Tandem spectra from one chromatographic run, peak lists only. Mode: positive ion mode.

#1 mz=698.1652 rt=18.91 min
(454.771 53%), (494.024 48%), (535.555 68%), (562.397 62%), (597.439 100%), (598.467 70%), (637.918 50%), (650.738 59%), (652.707 61%), (661.144 60%), (669.237 66%), (672.853 54%), (688.208 70%), (689.617 96%)

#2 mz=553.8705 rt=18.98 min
(345.871 95%), (361.891 100%), (364.036 28%), (365.280 37%), (365.863 37%), (366.988 41%), (398.865 28%), (399.215 38%), (454.839 73%), (491.936 35%), (493.480 31%), (507.891 35%), (523.070 34%), (523.689 33%)

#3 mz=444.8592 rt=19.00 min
(310.055 32%), (344.921 31%), (345.833 100%), (364.657 33%), (365.168 25%), (365.917 24%), (366.277 24%), (366.670 34%), (367.326 22%), (370.698 32%), (398.050 39%), (398.974 43%), (399.313 38%), (426.242 22%)

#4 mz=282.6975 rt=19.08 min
(109.116 11%), (121.097 9%), (125.094 11%), (135.057 15%), (137.142 12%), (151.146 7%), (163.122 7%), (181.068 6%), (206.147 8%), (213.153 9%), (247.198 100%), (248.151 11%), (265.205 70%), (266.193 15%)

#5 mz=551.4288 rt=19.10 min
(198.022 49%), (239.200 89%), (344.952 50%), (361.792 58%), (490.713 56%), (492.058 64%), (492.423 65%), (494.304 49%), (517.183 48%), (525.803 67%), (529.774 43%), (533.120 100%), (533.700 55%), (540.397 71%)

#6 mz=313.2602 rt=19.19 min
(109.078 100%), (135.125 31%), (137.109 33%), (151.109 50%), (187.084 24%), (203.178 36%), (235.239 26%), (253.212 38%), (256.860 25%), (257.319 75%), (267.225 39%), (286.209 30%), (295.184 42%), (296.803 50%)

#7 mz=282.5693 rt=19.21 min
(109.100 10%), (121.115 18%), (135.090 15%), (137.017 8%), (153.144 12%), (163.151 21%), (177.064 12%), (191.168 9%), (245.279 11%), (247.180 69%), (248.255 24%), (263.188 33%), (264.153 12%), (265.200 100%)

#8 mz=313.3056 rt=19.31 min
(109.079 25%), (111.011 24%), (123.146 100%), (129.053 35%), (137.073 24%), (159.116 25%), (216.959 37%), (219.078 23%), (225.232 38%), (257.159 40%), (268.022 24%), (279.282 29%), (283.991 23%), (296.228 28%)

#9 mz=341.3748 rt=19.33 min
(109.084 100%), (125.118 28%), (137.053 70%), (140.116 30%), (171.897 19%), (228.209 19%), (242.897 56%), (266.116 26%), (267.334 19%), (272.053 23%), (286.178 23%), (323.246 27%), (338.053 22%), (339.178 45%)

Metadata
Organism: Fungi
Acquired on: amaZon X
Preparation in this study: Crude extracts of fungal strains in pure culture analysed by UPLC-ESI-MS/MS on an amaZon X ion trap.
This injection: material: crude extract of pure fungal culture; method: UPLC-ESI-MS/MS, amaZon X; setting: root endosphere isolate
Project: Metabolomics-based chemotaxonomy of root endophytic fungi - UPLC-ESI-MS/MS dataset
